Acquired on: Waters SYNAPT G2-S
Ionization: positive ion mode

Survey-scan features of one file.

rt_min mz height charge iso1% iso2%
0.44 189.047 6.8e3 - - -
0.46 129.015 6.0e4 - - -
0.46 110.009 3.1e4 - - -
0.46 185.962 9.8e3 - - -
0.46 138.973 9.1e3 - - -
0.46 101.020 9.0e3 - - -
0.46 131.013 8.1e3 - - -
0.53 162.113 1.1e5 - - -
0.55 143.082 1.1e5 - - -
0.55 381.079 9.4e4 1 10 8
0.55 203.150 1.8e4 - - -
0.55 118.087 1.2e4 - - -
0.55 705.184 1.1e4 1 25 -
0.55 141.066 1.1e4 - - -
0.57 144.102 2.2e6 - - -
0.57 229.118 4.7e4 - - -
0.57 365.105 3.9e4 1 13 -
0.57 543.132 2.2e4 1 19 11
0.57 140.071 1.7e4 - - -
0.57 198.087 1.3e4 - - -
0.57 189.124 1.0e4 - - -
0.57 527.157 8.6e3 1 16 6
0.57 171.076 6.8e3 - - -
0.59 127.050 1.9e4 - - -
0.59 259.092 1.6e4 - - -
0.59 188.092 8.1e3 - - -
0.59 264.107 7.3e3 - - -
0.61 212.103 3.7e4 1 11 -
0.61 222.097 3.0e4 - - -
0.61 123.056 1.2e4 - - -
0.61 128.107 9.2e3 - - -
0.61 124.087 8.6e3 - - -
0.61 170.093 6.8e3 - - -
0.61 166.098 6.7e3 - - -
0.63 130.050 1.7e4 - - -
0.63 173.092 1.4e4 - - -
0.63 114.055 1.1e4 - - -
0.63 116.071 9.7e3 - - -
0.63 174.088 9.3e3 - - -
0.63 189.087 8.0e3 - - -
0.64 136.062 1.8e4 - - -
0.64 407.032 9.6e3 - - -
0.64 152.057 9.5e3 - - -
0.66 215.016 6.1e4 1 6 -
0.66 333.140 1.5e4 - - -
0.66 230.990 8.6e3 - - -
0.66 423.012 8.0e3 - - -
0.68 160.133 3.5e4 - - -
0.68 231.098 2.6e4 - - -
0.68 186.088 2.0e4 - - -
0.68 196.060 1.4e4 - - -
0.68 213.087 7.4e3 - - -
0.69 146.093 1.5e5 - - -
0.69 217.130 1.2e5 1 8 1
0.69 217.155 2.2e4 - - -
0.69 286.140 2.1e4 - - -
0.69 469.105 1.9e4 1 17 -
0.69 267.059 1.9e4 - - -
0.69 209.056 1.8e4 - - -
0.69 191.046 1.0e4 - - -
0.69 121.040 8.2e3 - - -
0.69 128.082 7.2e3 - - -
0.69 269.124 7.1e3 - - -
0.69 185.092 6.9e3 - - -
0.69 200.103 6.3e3 - - -
0.71 158.118 1.4e6 1 7 -
0.71 139.051 1.0e5 1 6 -
0.71 204.123 1.0e5 1 8 1
0.71 150.078 4.9e4 - - -
0.71 314.123 4.3e4 1 19 -
0.71 188.092 2.6e4 - - -
0.71 130.086 2.5e4 1 6 -
0.71 195.113 1.6e4 - - -
0.71 262.128 1.3e4 1 13 -
0.71 169.036 1.3e4 - - -
0.71 138.092 1.1e4 - - -
0.71 356.134 1.0e4 - - -
0.71 188.103 1.0e4 - - -
0.71 245.150 9.1e3 - - -
0.71 121.065 8.7e3 - - -
0.71 156.066 7.5e3 - - -
0.71 145.050 7.0e3 - - -
0.71 137.046 6.5e3 - - -
0.73 166.073 1.3e5 - - -
0.73 259.129 5.9e4 1 12 -
0.73 123.056 5.4e4 - - -
0.73 213.124 2.1e4 1 13 -
0.73 343.161 1.6e4 1 16 -
0.73 283.140 1.1e4 - - -
0.73 275.160 6.7e3 - - -
0.75 301.150 3.8e4 1 13 10
0.75 133.032 3.1e4 - - -
0.75 228.098 2.3e4 - - -
0.75 150.058 2.2e4 1 7 12
0.75 104.053 7.3e3 - - -
0.76 169.061 3.5e4 1 7 -
0.76 345.093 2.2e4 1 13 -
0.76 190.119 2.0e4 - - -
0.76 342.155 2.0e4 - - -
0.76 215.016 1.6e4 - - -
0.76 152.034 6.7e3 - - -
0.76 121.040 6.6e3 - - -
0.76 383.048 6.4e3 - - -
0.78 229.155 6.1e4 1 12 1
0.78 126.092 2.1e4 - - -
0.78 182.081 1.6e4 1 12 -
0.78 342.119 7.7e3 - - -
0.78 327.012 6.6e3 - - -
0.80 202.119 7.5e4 1 8 -
0.80 255.134 5.1e4 - - -
0.80 332.134 4.4e4 1 14 -
0.80 160.134 3.0e4 - - -
0.80 294.101 1.5e4 1 13 -
0.80 340.063 1.0e4 - - -
0.80 276.090 8.8e3 - - -
0.80 130.050 7.8e3 1 8 -
0.80 159.077 7.4e3 - - -
0.80 311.037 7.1e3 - - -
0.81 152.057 3.1e4 - - -
0.81 346.054 1.5e4 - - -
0.81 222.099 1.1e4 - - -
0.81 212.054 6.6e3 - - -
0.84 456.153 2.0e4 1 18 -
0.84 474.163 1.7e4 1 18 -
0.84 301.150 1.3e4 - - -
0.84 304.150 8.3e3 - - -
0.84 261.094 6.7e3 - - -
0.84 184.108 6.4e3 - - -
0.86 314.123 7.2e3 - - -
0.86 399.069 6.9e3 - - -
0.86 213.123 6.7e3 - - -
0.88 238.094 2.4e4 - - -
0.88 344.134 1.5e4 - - -
0.88 170.081 1.4e4 1 10 -
0.88 241.155 1.4e4 1 13 -
0.88 182.082 1.4e4 - - -
0.88 168.102 1.2e4 - - -
0.88 136.076 1.2e4 - - -
0.88 384.151 1.1e4 1 16 -
0.88 165.055 9.5e3 1 10 -
0.88 119.049 7.8e3 - - -
0.88 151.076 7.6e3 1 18 -
0.88 123.044 7.5e3 - - -
0.89 160.108 2.6e4 1 6 -
0.89 235.119 1.9e4 - - -
0.89 262.038 1.1e4 - - -
0.89 215.102 1.1e4 - - -
0.89 200.103 1.0e4 - - -
0.89 216.032 9.8e3 - - -
0.89 289.139 9.0e3 - - -
0.89 142.050 6.6e3 - - -
0.89 231.084 6.4e3 - - -
0.91 271.140 9.2e5 1 10 1
0.91 353.134 4.5e4 - - -
0.91 204.134 4.4e4 1 8 -
0.91 229.129 1.9e4 1 4 -
0.91 253.130 1.4e4 - - -
0.91 166.098 1.3e4 - - -
0.91 261.144 8.1e3 1 12 -
0.91 177.102 7.5e3 1 12 -
0.93 229.118 6.3e3 - - -
0.93 297.058 6.3e3 - - -
0.95 245.161 1.0e4 - - -
0.98 248.149 1.1e5 1 9 -
0.98 526.127 1.2e4 1 25 -
0.98 291.105 1.1e4 - - -
0.98 307.079 7.8e3 - - -
1.00 285.102 7.9e3 - - -
1.00 122.060 7.8e3 - - -
1.00 202.017 7.3e3 - - -
1.01 174.124 3.8e5 1 6 -
1.01 365.174 2.0e4 1 14 6
1.03 267.134 2.0e6 1 12 1
1.03 136.062 9.5e4 - - -
1.03 172.097 6.2e3 - - -
1.07 326.087 9.8e4 - - -
1.07 245.161 1.5e4 - - -
1.07 150.055 1.3e4 - - -
1.08 136.040 1.5e5 1 15 -
1.08 154.050 4.5e4 - - -
1.08 152.057 2.5e4 - - -
1.08 297.144 1.1e4 1 14 -
1.11 330.060 2.7e4 1 11 -
1.11 185.092 1.3e4 - - -
1.11 196.097 1.3e4 - - -
1.13 153.066 3.5e5 1 6 -
1.15 174.124 1.1e5 1 8 -
1.15 271.140 1.2e4 1 13 -
1.16 343.063 1.9e4 1 13 -
1.16 359.037 8.9e3 1 15 -
1.16 145.050 7.0e3 - - -
1.18 276.144 5.4e4 1 13 2
1.18 112.076 1.7e4 - - -
1.18 239.100 1.4e4 - - -
1.18 184.060 1.1e4 - - -
1.18 217.118 9.6e3 - - -
1.18 157.098 6.7e3 - - -
1.18 175.108 6.3e3 - - -
1.20 142.087 1.2e4 - - -
1.20 226.155 8.8e3 - - -
1.21 152.035 1.4e4 - - -
1.23 257.113 1.6e4 - - -
1.23 140.082 1.3e4 - - -
1.25 177.102 4.0e4 - - -
1.25 218.139 1.9e4 - - -
1.25 155.082 1.4e4 - - -
1.25 203.082 1.2e4 1 12 -
1.25 221.092 6.4e3 - - -
1.27 139.051 2.4e4 - - -
1.27 275.110 1.1e4 - - -
1.27 122.025 7.0e3 - - -
1.27 215.103 6.7e3 - - -
1.27 128.071 6.5e3 - - -
1.27 192.032 6.3e3 - - -
1.28 229.155 1.1e5 1 11 1
1.28 438.197 1.3e4 1 20 -
1.28 234.134 7.6e3 - - -
1.28 256.081 7.4e3 - - -
1.28 456.207 6.9e3 1 17 -
1.30 140.071 7.4e3 - - -
1.32 153.041 3.3e4 - - -
1.32 144.066 7.2e3 - - -
1.33 338.087 2.8e4 1 14 -
1.33 215.049 1.4e4 - - -
1.33 313.139 1.2e4 - - -
1.33 295.129 9.3e3 - - -
1.35 166.073 9.6e4 - - -
1.35 262.165 7.6e4 - - -
1.35 254.150 1.6e4 - - -
1.35 298.114 8.5e3 - - -
1.35 150.092 7.4e3 - - -
1.35 174.149 6.4e3 - - -
1.38 285.156 1.1e5 1 12 -
1.38 283.140 2.2e4 1 11 -
1.38 112.076 1.7e4 - - -
1.38 152.057 1.4e4 - - -
1.38 297.108 1.2e4 - - -
1.38 282.145 7.8e3 - - -
1.38 210.076 6.6e3 - - -
1.38 239.100 6.2e3 - - -
1.40 350.123 2.5e4 - - -
1.40 151.062 1.4e4 - - -
1.40 136.062 7.0e3 - - -
1.41 254.103 3.7e4 1 13 -
1.41 245.150 3.1e4 1 10 -
1.41 473.177 1.7e4 1 22 -
1.41 281.150 1.6e4 1 16 -
1.41 199.108 1.5e4 - - -
1.41 132.066 1.5e4 - - -
1.41 568.272 1.3e4 - - -
1.41 247.129 1.1e4 - - -
1.41 255.145 1.0e4 - - -
1.41 302.171 8.2e3 - - -
1.43 127.039 4.6e5 1 5 -
1.43 303.071 1.6e5 - - -
1.43 325.053 6.3e4 - - -
1.43 341.027 1.3e4 - - -
1.43 194.067 8.8e3 - - -
1.43 181.097 8.4e3 - - -
1.45 311.124 5.0e4 - - -
1.45 126.092 3.9e4 - - -
1.45 182.081 2.1e4 - - -
1.45 172.097 1.6e4 1 12 -
1.45 285.145 1.5e4 - - -
1.45 298.092 1.3e4 - - -
1.45 343.161 1.2e4 - - -
1.45 440.213 1.1e4 - - -
1.45 213.123 1.1e4 - - -
1.45 189.123 6.7e3 - - -
1.47 120.081 4.5e4 - - -
1.47 310.128 2.8e4 - - -
1.47 166.087 1.2e4 - - -
1.47 244.118 9.3e3 - - -
1.47 261.144 7.8e3 - - -
1.47 156.102 7.0e3 - - -
1.48 297.145 3.0e6 1 13 -
1.48 227.103 3.2e4 - - -
1.48 192.102 2.0e4 - - -
1.48 261.123 1.5e4 - - -
1.48 180.088 1.5e4 - - -
1.48 255.134 1.4e4 - - -
1.48 253.155 1.3e4 - - -
1.48 170.081 9.9e3 - - -
1.48 188.092 7.7e3 - - -
1.48 210.112 6.3e3 - - -
1.50 220.118 1.9e5 - - -
1.50 202.107 5.9e4 - - -
1.50 184.097 3.7e4 - - -
1.50 287.160 2.7e4 - - -
1.50 242.100 1.6e4 - - -
1.50 189.087 1.5e4 - - -
1.50 243.134 1.2e4 - - -
1.50 116.071 1.0e4 - - -
1.50 196.097 6.2e3 - - -
1.52 279.134 4.1e4 1 16 -
1.52 283.129 1.0e4 1 14 -
1.52 301.139 6.4e3 - - -
1.53 226.107 4.8e4 1 12 -
1.53 227.139 8.6e3 - - -
1.53 198.112 8.4e3 - - -
1.55 325.139 7.2e4 - - -
1.55 280.165 1.6e4 - - -
1.55 129.055 1.5e4 - - -
1.55 330.081 1.5e4 - - -
1.55 132.066 1.3e4 - - -
1.55 154.050 1.1e4 1 7 -
1.57 206.045 4.7e5 - - -
1.57 311.160 1.1e5 - - -
1.57 178.050 8.5e4 - - -
1.57 188.034 6.9e4 - - -
1.57 160.040 4.9e4 - - -
1.59 136.062 5.8e4 - - -
1.59 247.129 3.2e4 - - -
1.59 232.154 1.9e4 - - -
1.59 201.123 1.6e4 1 10 -
1.59 299.160 1.0e4 - - -
1.59 268.118 8.2e3 - - -
1.60 204.069 2.0e4 - - -
1.62 188.071 4.9e4 - - -
1.62 190.086 2.4e4 - - -
1.62 146.060 2.0e4 - - -
1.62 240.123 1.7e4 - - -
1.62 229.155 1.6e4 1 13 -
1.62 236.092 1.1e4 - - -
1.62 198.124 9.1e3 - - -
1.62 116.071 8.6e3 - - -
1.62 205.097 7.9e3 - - -
1.65 163.040 7.3e3 - - -
1.67 190.050 2.7e5 - - -
1.67 144.045 5.2e4 1 9 -
1.67 326.087 1.7e4 - - -
1.67 150.055 1.4e4 - - -
1.67 283.175 9.9e3 - - -
1.68 281.113 2.3e4 - - -
1.68 209.128 2.2e4 - - -
1.68 235.108 9.6e3 - - -
1.70 210.113 1.1e4 - - -
1.70 585.288 6.8e3 - - -
1.70 116.051 6.8e3 - - -
1.72 447.092 1.1e4 - - -
1.72 154.086 1.0e4 - - -
1.72 316.175 8.0e3 - - -
1.72 271.060 6.5e3 - - -
1.73 338.087 7.5e5 1 13 -
1.73 162.055 2.3e5 1 8 -
1.73 295.129 4.6e4 - - -
1.73 346.222 4.2e4 - - -
1.73 263.139 2.9e4 1 16 -
1.73 166.086 2.3e4 - - -
1.73 120.081 1.0e4 - - -
1.77 241.086 7.1e3 - - -
1.79 147.044 3.0e4 - - -
1.79 179.070 1.7e4 - - -
1.79 185.081 1.2e4 - - -
1.79 137.060 1.1e4 - - -
1.79 119.049 9.2e3 - - -
1.79 310.165 6.3e3 1 30 -
1.80 239.139 4.7e4 - - -
1.80 134.097 2.5e4 - - -
1.80 197.128 1.3e4 - - -
1.80 208.097 1.0e4 - - -
1.80 236.092 7.4e3 - - -
1.82 377.145 1.1e5 - - -
1.82 227.128 2.0e4 - - -
1.82 144.082 1.9e4 - - -
1.82 209.117 1.4e4 - - -
1.82 134.060 1.2e4 - - -
1.82 411.162 1.1e4 - - -
1.82 217.097 1.0e4 - - -
1.82 191.107 9.2e3 - - -
1.82 168.113 8.2e3 - - -
1.84 263.103 2.0e4 - - -
1.84 157.076 1.7e4 1 13 -
1.84 245.092 1.4e4 - - -
1.84 175.087 1.1e4 - - -
1.84 221.092 1.1e4 - - -
1.84 130.065 7.8e3 - - -
1.84 271.060 6.4e3 - - -
1.87 366.155 4.2e5 - - -
1.87 164.071 5.1e4 - - -
1.89 118.065 5.8e4 - - -
1.89 116.071 8.6e3 1 10 -
1.89 177.055 8.1e3 - - -
1.89 189.127 6.2e3 - - -
1.92 188.074 4.7e5 - - -
1.92 255.065 2.4e5 - - -
1.92 226.144 4.2e4 - - -
1.92 109.102 7.3e3 - - -
1.93 279.134 9.1e4 - - -
1.93 417.118 3.4e4 - - -
1.93 251.139 2.7e4 - - -
1.93 191.118 1.7e4 - - -
1.93 192.102 1.6e4 - - -
1.93 134.097 1.4e4 - - -
1.93 261.123 8.7e3 - - -
1.95 285.076 7.8e4 1 14 -
1.97 350.101 6.2e4 - - -
1.97 275.069 2.9e4 - - -
1.97 519.114 1.6e4 - - -
1.99 162.055 1.8e4 - - -
